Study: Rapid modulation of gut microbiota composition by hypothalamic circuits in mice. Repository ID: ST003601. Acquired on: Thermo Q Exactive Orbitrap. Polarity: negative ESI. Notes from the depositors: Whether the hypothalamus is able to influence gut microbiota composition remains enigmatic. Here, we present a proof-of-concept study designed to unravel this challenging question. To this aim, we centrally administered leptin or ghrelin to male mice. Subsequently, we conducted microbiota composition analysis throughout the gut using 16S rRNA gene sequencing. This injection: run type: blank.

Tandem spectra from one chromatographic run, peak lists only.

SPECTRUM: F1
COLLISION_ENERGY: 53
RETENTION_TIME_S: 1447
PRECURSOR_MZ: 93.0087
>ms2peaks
50.9836 / 97
65.0143 / 100
83.9220 / 89
$$$$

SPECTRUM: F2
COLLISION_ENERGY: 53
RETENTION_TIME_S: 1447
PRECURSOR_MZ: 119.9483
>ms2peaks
56.8438 / 4
57.9571 / 4
61.9883 / 100
63.3922 / 4
76.2562 / 4
91.9919 / 5
97.5953 / 4
$$$$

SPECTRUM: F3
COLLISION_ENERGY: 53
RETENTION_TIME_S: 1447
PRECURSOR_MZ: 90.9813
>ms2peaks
55.6537 / 96
56.9451 / 87
75.4081 / 100
$$$$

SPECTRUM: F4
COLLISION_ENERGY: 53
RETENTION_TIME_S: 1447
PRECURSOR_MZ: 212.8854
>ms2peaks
53.0717 / 14
61.9885 / 81
86.9572 / 17
88.0296 / 15
91.9882 / 14
91.9939 / 14
120.9002 / 100
142.1799 / 15
144.0908 / 18
$$$$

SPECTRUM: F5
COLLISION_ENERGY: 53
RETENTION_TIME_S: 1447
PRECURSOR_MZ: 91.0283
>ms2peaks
50.1795 / 87
57.3958 / 97
69.8391 / 100
$$$$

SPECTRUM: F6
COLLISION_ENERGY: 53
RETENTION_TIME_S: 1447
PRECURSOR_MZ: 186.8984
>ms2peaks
58.9706 / 5
61.9883 / 100
122.8958 / 47
145.0159 / 7
186.8986 / 8
$$$$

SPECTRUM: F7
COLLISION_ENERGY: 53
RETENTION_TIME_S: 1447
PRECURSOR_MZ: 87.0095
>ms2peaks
50.8573 / 80
52.0651 / 78
54.9699 / 88
70.4234 / 92
82.5188 / 94
84.1629 / 100
$$$$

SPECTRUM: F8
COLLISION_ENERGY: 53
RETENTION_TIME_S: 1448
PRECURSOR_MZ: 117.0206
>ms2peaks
55.1859 / 27
63.1900 / 28
69.6422 / 36
70.0520 / 30
73.0300 / 100
74.7495 / 28
81.1243 / 29
99.9272 / 33
$$$$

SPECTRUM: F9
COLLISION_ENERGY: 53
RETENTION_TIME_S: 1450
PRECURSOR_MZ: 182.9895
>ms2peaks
68.9958 / 100
112.9870 / 23
$$$$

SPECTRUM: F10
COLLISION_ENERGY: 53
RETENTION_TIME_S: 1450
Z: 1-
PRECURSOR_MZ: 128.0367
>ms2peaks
60.3618 / 5
61.4813 / 5
62.4880 / 6
84.9295 / 5
91.9918 / 12
128.0368 / 100
$$$$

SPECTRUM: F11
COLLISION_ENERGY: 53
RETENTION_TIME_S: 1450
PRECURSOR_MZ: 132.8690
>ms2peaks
59.7839 / 14
61.6090 / 16
68.9959 / 58
118.5787 / 16
132.8693 / 100
$$$$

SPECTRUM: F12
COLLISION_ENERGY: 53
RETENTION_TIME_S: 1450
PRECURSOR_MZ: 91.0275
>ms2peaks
51.6425 / 67
54.8354 / 71
56.7446 / 69
63.5782 / 100
64.6603 / 76
65.6651 / 66
66.2099 / 68
78.2603 / 73
81.0633 / 71
$$$$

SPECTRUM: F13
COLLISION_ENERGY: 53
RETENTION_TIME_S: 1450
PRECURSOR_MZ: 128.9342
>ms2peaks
84.9438 / 100
91.9891 / 44
91.9941 / 33
$$$$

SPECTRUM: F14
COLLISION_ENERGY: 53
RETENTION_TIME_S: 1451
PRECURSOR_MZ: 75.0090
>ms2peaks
59.3517 / 10
60.9723 / 9
75.0090 / 100
$$$$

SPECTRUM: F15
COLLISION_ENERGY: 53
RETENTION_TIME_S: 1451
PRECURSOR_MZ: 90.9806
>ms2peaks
51.0234 / 84
53.9923 / 83
60.5231 / 74
76.8630 / 100
$$$$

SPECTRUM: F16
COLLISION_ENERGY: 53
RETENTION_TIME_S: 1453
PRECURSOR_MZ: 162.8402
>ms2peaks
50.0002 / 4
53.0371 / 4
61.9883 / 26
162.8405 / 100
$$$$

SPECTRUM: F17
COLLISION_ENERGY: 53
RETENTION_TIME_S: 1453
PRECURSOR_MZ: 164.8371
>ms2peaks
53.9743 / 13
57.0496 / 12
91.9895 / 22
91.9945 / 20
111.1351 / 15
164.8377 / 100
$$$$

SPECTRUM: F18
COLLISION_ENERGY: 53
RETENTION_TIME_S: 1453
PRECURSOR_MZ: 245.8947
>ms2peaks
61.9883 / 100
$$$$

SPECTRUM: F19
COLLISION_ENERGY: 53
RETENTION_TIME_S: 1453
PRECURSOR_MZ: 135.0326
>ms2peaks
65.0145 / 43
66.0100 / 22
71.9194 / 13
83.0428 / 13
89.0252 / 40
92.0263 / 100
135.0333 / 77
$$$$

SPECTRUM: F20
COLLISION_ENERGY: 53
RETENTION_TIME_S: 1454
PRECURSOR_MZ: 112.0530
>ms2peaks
56.8240 / 15
57.4392 / 15
66.3138 / 17
67.2101 / 17
86.6947 / 24
100.8097 / 19
112.0532 / 100
$$$$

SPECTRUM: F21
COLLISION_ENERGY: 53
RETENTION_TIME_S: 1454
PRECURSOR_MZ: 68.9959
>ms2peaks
53.1173 / 100
$$$$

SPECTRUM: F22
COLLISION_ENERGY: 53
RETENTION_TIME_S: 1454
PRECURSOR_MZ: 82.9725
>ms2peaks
59.0849 / 100
66.0211 / 97
75.0631 / 88
$$$$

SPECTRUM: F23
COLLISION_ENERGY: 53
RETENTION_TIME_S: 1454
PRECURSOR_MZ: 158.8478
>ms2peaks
53.0515 / 61
55.4636 / 76
63.7877 / 76
71.2214 / 79
132.2686 / 84
158.8487 / 100
$$$$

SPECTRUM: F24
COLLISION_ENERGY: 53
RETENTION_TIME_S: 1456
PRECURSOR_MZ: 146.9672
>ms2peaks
61.9883 / 100
$$$$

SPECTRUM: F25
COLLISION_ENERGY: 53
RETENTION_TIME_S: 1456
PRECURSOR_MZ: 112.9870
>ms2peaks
68.9959 / 100
112.9871 / 3
$$$$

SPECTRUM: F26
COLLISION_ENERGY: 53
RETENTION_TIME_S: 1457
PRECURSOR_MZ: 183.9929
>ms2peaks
57.9757 / 14
68.9958 / 100
69.9993 / 53
102.0636 / 12
102.0712 / 14
113.9902 / 17
158.9644 / 11
$$$$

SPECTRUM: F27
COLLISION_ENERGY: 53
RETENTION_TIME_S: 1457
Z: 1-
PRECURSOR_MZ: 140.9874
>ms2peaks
54.2632 / 54
57.8956 / 57
62.1539 / 54
91.9899 / 100
126.9034 / 65
$$$$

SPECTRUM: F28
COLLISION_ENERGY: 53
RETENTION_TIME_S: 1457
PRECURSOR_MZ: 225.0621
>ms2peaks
61.9884 / 100
87.9260 / 56
91.9897 / 65
91.9949 / 26
104.9294 / 99
205.1223 / 28
$$$$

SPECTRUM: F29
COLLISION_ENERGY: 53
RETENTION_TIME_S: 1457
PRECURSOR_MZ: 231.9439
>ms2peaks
61.9884 / 100
91.9929 / 8
99.9275 / 8
153.0538 / 7
191.1314 / 7
$$$$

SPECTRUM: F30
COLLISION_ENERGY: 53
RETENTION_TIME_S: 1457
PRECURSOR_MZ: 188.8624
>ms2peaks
61.9884 / 100
91.9913 / 14
124.8928 / 32
142.8699 / 15
160.8807 / 21
$$$$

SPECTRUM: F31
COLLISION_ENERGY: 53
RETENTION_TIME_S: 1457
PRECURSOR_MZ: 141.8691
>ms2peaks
50.2366 / 59
50.8237 / 63
54.4796 / 59
67.2287 / 57
68.5194 / 64
68.9881 / 61
86.5197 / 72
90.5381 / 73
91.9905 / 100
117.2093 / 71
129.5530 / 80
$$$$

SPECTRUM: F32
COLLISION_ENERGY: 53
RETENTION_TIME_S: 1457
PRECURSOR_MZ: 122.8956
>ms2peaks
57.8348 / 78
61.6789 / 83
65.2573 / 79
66.5097 / 70
75.8104 / 94
75.9055 / 100
89.6886 / 86
$$$$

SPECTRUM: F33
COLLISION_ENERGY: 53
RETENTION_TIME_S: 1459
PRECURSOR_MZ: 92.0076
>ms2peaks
79.5051 / 100
$$$$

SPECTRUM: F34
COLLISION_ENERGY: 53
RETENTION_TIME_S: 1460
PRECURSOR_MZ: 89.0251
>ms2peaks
51.8923 / 2
60.1784 / 2
61.0724 / 2
89.0251 / 100
$$$$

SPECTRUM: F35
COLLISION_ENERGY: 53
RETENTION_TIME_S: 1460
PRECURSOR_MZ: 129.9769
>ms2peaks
61.9884 / 100
$$$$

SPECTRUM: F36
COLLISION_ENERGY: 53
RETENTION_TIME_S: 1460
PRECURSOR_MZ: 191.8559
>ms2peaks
54.0092 / 5
61.9883 / 100
91.9892 / 6
145.8636 / 45
163.8747 / 27
191.8576 / 6
$$$$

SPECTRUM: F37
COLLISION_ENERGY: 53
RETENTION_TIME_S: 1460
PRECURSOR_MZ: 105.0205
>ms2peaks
50.7324 / 9
59.0138 / 100
68.6929 / 10
87.9340 / 11
89.5133 / 9
91.9914 / 14
$$$$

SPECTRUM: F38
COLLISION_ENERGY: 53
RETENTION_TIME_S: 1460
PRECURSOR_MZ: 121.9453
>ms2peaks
50.9491 / 10
61.9884 / 100
81.0260 / 12
91.9922 / 13
94.0309 / 13
$$$$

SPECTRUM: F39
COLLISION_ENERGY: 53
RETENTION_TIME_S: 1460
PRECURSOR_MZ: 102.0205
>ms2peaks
55.6225 / 96
55.7394 / 94
69.4470 / 100
74.3593 / 86
91.4871 / 99
$$$$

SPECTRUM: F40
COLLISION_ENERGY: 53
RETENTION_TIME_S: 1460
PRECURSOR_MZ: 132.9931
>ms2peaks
56.8689 / 18
68.9959 / 100
72.6092 / 17
80.1431 / 22
81.4636 / 20
91.9943 / 24
117.4665 / 22
$$$$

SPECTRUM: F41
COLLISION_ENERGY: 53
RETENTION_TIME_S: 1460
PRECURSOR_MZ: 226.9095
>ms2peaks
56.9756 / 26
61.9883 / 100
89.9265 / 44
91.9933 / 37
$$$$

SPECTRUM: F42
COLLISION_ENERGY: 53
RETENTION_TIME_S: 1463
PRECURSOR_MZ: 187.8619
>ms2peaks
61.9883 / 100
141.8695 / 60
159.8801 / 39
187.8622 / 6
$$$$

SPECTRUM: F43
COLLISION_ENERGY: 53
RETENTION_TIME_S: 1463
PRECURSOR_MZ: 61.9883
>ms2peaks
61.9884 / 100
$$$$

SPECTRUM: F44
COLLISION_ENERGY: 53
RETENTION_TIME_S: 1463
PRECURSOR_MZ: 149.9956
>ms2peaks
50.4194 / 100
79.7190 / 99
113.0478 / 97
$$$$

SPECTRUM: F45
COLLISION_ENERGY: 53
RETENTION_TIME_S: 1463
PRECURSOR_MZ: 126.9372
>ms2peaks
75.1298 / 13
82.9466 / 100
88.3314 / 13
91.9924 / 15
96.1974 / 12
106.7964 / 13
$$$$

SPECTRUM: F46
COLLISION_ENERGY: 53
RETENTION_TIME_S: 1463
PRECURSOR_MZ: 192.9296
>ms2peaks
61.9882 / 100
70.3641 / 50
72.5967 / 53
90.9340 / 92
119.6752 / 53
176.4759 / 67
$$$$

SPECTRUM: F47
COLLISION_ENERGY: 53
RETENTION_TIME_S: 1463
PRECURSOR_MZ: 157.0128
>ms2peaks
51.9539 / 30
89.0250 / 100
91.9895 / 36
91.9948 / 31
149.8960 / 36
$$$$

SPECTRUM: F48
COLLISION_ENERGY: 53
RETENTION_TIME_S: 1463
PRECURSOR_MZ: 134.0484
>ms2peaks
55.8223 / 25
58.1191 / 25
67.5301 / 31
74.0675 / 27
107.0376 / 62
118.3592 / 33
127.4380 / 29
134.0491 / 100
$$$$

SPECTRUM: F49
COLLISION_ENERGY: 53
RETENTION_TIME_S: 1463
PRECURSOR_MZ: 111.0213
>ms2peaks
57.9672 / 53
58.0498 / 56
91.9885 / 93
91.9932 / 100
95.8948 / 62
111.0219 / 86
$$$$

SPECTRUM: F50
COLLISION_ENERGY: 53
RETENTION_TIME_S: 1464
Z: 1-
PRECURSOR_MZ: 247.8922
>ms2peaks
58.7262 / 12
61.9883 / 100
69.4212 / 13
138.4713 / 15
150.0053 / 14
221.3723 / 15
232.0289 / 15
$$$$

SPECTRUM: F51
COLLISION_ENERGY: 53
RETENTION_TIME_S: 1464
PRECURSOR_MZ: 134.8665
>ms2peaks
65.0145 / 20
67.2973 / 6
80.7650 / 7
89.0252 / 35
91.9919 / 10
92.0261 / 100
134.8669 / 91
$$$$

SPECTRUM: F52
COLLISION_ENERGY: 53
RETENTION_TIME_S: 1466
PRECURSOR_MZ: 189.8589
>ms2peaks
61.9883 / 100
143.8665 / 61
161.8771 / 43
189.8594 / 8
$$$$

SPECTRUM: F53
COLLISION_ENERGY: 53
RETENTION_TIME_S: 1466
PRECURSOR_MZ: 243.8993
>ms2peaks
61.9884 / 100
89.9266 / 4
243.8999 / 5
$$$$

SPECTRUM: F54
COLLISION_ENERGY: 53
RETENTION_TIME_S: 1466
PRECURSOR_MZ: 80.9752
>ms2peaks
53.7747 / 77
68.0599 / 100
$$$$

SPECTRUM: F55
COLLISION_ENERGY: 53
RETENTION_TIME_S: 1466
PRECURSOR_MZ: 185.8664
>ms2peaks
61.9883 / 100
78.9094 / 12
88.9933 / 10
91.9919 / 15
117.1382 / 10
139.8740 / 68
157.8857 / 39
$$$$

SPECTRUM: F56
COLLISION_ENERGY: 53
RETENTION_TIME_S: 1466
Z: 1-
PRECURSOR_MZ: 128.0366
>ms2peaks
59.9786 / 34
74.0119 / 32
84.9436 / 100
91.9907 / 79
105.0122 / 38
$$$$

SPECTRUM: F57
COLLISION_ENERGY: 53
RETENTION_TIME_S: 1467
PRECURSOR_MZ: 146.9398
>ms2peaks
61.9883 / 100
$$$$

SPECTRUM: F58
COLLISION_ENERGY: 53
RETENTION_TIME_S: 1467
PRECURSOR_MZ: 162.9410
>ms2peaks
55.9675 / 18
61.9885 / 100
68.0998 / 19
91.9921 / 24
$$$$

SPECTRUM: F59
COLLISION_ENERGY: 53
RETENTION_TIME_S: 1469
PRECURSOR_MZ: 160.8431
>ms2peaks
63.4710 / 4
89.7832 / 5
110.0430 / 5
124.1110 / 6
160.8433 / 100
$$$$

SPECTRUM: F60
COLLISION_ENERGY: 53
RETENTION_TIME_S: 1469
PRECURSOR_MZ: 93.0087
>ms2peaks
61.9535 / 100
62.0142 / 86
65.0143 / 97
$$$$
